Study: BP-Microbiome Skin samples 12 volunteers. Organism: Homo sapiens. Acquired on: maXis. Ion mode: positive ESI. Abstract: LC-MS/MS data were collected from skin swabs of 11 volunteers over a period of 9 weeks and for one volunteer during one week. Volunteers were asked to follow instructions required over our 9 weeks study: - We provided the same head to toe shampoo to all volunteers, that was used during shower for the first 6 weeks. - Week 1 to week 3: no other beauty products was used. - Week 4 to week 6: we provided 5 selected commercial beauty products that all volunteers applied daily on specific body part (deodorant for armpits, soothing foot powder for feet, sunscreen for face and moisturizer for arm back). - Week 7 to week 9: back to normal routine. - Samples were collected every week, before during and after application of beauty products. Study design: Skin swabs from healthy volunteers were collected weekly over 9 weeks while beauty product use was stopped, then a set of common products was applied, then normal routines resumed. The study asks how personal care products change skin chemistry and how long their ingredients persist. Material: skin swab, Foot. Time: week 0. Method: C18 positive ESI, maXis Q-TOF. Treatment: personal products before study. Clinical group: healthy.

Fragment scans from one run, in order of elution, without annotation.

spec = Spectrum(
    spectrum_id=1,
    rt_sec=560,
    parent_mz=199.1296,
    peakList=[(140.068, 22), (154.977, 17), (163.969, 28), (174.992, 31), (185.109, 19), (199.133, 100)]
)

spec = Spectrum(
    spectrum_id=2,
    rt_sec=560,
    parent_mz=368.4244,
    peakList=[(172.093, 11), (198.857, 10), (231.061, 10), (242.913, 11), (294.173, 11), (298.866, 10), (303.060, 11), (323.139, 11), (351.234, 11), (368.424, 100)]
)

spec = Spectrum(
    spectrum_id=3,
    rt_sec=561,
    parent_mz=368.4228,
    peakList=[(116.080, 11), (149.134, 8), (174.008, 8), (184.889, 8), (273.157, 8), (295.088, 12), (324.792, 9), (348.045, 8), (362.186, 8), (368.423, 100)]
)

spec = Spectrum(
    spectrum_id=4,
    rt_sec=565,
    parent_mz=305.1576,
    peakList=[(90.976, 50), (113.057, 62), (138.908, 25), (150.102, 30), (184.083, 42), (202.954, 22), (228.140, 18), (236.924, 17), (289.142, 31), (305.157, 100)]
)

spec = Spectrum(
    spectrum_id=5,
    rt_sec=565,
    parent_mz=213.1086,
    peakList=[(89.060, 24), (130.088, 18), (141.136, 21), (149.131, 25), (170.083, 24), (187.111, 23), (195.080, 27), (195.126, 33), (195.149, 21), (213.111, 100)]
)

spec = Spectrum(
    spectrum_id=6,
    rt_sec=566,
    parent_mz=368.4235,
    peakList=[(125.081, 8), (172.096, 11), (191.038, 9), (216.922, 9), (227.135, 9), (252.881, 8), (312.258, 8), (348.167, 8), (351.237, 9), (368.424, 100)]
)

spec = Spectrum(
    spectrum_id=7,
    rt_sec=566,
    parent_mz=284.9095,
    peakList=[(80.950, 51), (90.978, 37), (164.932, 35), (185.055, 53), (185.109, 36), (216.923, 100), (228.175, 42), (240.231, 38), (241.116, 39), (261.895, 34)]
)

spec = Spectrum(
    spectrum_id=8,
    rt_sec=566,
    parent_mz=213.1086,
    peakList=[(130.083, 23), (149.078, 33), (152.063, 27), (153.100, 37), (153.949, 21), (154.191, 29), (195.120, 26), (197.067, 51), (201.250, 16), (213.108, 100)]
)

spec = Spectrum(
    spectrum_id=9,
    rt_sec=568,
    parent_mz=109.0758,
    peakList=[(99.512, 24), (99.832, 5), (100.013, 22), (100.510, 26), (109.076, 100)]
)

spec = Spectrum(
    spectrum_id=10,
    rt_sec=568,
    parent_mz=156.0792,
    peakList=[(133.974, 30), (137.068, 24), (156.079, 100)]
)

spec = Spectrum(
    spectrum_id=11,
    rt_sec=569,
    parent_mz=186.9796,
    peakList=[(117.950, 62), (129.968, 68), (131.954, 60), (132.943, 69), (134.960, 70), (145.958, 100), (146.952, 54), (159.095, 67), (162.978, 70), (168.921, 69)]
)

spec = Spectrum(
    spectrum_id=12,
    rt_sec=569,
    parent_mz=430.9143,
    peakList=[(172.187, 49), (177.007, 50), (190.948, 54), (199.127, 46), (226.953, 93), (342.751, 50), (373.229, 67), (388.781, 54), (429.242, 71), (429.289, 100)]
)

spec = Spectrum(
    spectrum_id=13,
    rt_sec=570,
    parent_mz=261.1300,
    peakList=[(94.068, 11), (101.057, 6), (133.988, 9), (135.004, 12), (136.076, 10), (142.051, 10), (179.082, 8), (186.113, 8), (201.104, 12), (261.130, 100)]
)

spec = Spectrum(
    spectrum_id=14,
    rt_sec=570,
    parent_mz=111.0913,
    peakList=[(100.010, 46), (106.013, 42), (111.090, 100)]
)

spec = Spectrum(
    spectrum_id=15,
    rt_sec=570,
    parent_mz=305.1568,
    peakList=[(90.976, 27), (138.908, 19), (199.143, 24), (218.918, 21), (222.877, 21), (230.989, 18), (238.912, 24), (261.110, 23), (303.161, 16), (305.157, 100)]
)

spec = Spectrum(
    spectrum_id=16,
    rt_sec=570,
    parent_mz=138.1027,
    peakList=[(80.947, 39), (82.944, 29), (97.063, 25), (113.088, 16), (121.041, 25), (122.071, 15), (124.096, 35), (138.101, 100)]
)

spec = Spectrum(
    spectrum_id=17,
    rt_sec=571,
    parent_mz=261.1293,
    peakList=[(120.989, 7), (136.073, 8), (174.864, 10), (186.111, 7), (201.109, 9), (201.137, 8), (202.069, 9), (203.022, 8), (216.828, 11), (261.130, 100)]
)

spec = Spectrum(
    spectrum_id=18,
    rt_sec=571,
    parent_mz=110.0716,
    peakList=[(94.033, 12), (110.072, 100)]
)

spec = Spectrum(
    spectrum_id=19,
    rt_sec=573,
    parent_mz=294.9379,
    peakList=[(80.952, 37), (85.099, 49), (90.976, 100), (149.005, 48), (158.963, 90), (163.155, 40), (175.134, 43), (234.093, 48), (246.034, 49), (293.197, 40)]
)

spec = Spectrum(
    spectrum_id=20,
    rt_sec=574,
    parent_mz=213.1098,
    peakList=[(89.058, 45), (102.065, 55), (133.087, 57), (152.056, 34), (171.945, 37), (181.120, 48), (194.830, 12), (195.122, 69), (196.181, 32), (213.110, 100)]
)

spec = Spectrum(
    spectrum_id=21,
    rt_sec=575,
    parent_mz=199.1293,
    peakList=[(80.945, 36), (82.946, 38), (90.978, 69), (117.953, 23), (128.083, 35), (182.098, 36), (185.090, 60), (189.903, 61), (199.128, 100)]
)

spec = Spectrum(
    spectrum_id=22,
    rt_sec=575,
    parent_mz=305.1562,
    peakList=[(111.116, 19), (113.059, 31), (133.103, 14), (158.960, 14), (163.046, 14), (236.928, 12), (240.891, 14), (258.087, 14), (289.237, 14), (305.157, 100)]
)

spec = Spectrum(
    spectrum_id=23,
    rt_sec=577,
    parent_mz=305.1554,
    peakList=[(113.058, 39), (123.112, 16), (157.118, 20), (178.898, 13), (179.087, 17), (249.137, 13), (260.144, 15), (266.152, 17), (286.259, 22), (305.154, 100)]
)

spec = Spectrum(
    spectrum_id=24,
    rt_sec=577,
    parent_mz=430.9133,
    peakList=[(82.946, 22), (90.974, 27), (156.989, 29), (158.961, 38), (226.948, 100), (240.084, 26), (254.096, 30), (265.060, 23), (415.265, 30), (429.320, 26)]
)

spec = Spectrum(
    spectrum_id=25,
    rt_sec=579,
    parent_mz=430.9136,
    peakList=[(158.963, 100), (226.946, 59), (227.953, 76), (254.202, 59), (307.150, 53), (346.204, 68), (399.019, 74), (428.315, 57), (429.255, 48), (429.291, 77)]
)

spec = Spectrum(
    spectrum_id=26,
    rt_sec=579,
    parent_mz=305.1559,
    peakList=[(82.946, 14), (86.093, 14), (113.065, 15), (135.083, 17), (158.960, 22), (190.097, 15), (200.169, 12), (222.889, 19), (303.150, 13), (305.155, 100)]
)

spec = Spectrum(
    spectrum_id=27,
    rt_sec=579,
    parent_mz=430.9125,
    peakList=[(90.976, 50), (158.972, 100), (181.037, 47), (183.797, 41), (195.052, 53), (218.912, 41), (226.949, 68), (256.167, 40), (312.940, 43), (429.278, 40)]
)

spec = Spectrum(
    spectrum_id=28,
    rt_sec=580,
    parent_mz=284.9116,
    peakList=[(90.977, 90), (146.998, 40), (158.965, 61), (166.048, 44), (179.143, 56), (216.923, 100), (226.082, 38), (257.898, 46), (283.119, 39), (283.193, 40)]
)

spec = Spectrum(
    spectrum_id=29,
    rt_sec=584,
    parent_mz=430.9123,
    peakList=[(158.965, 76), (190.992, 31), (214.135, 27), (217.062, 27), (226.950, 100), (227.953, 32), (249.190, 33), (288.122, 33), (371.234, 28), (429.287, 46)]
)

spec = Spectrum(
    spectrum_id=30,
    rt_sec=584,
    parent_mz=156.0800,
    peakList=[(110.085, 15), (113.067, 12), (128.044, 10), (156.080, 100)]
)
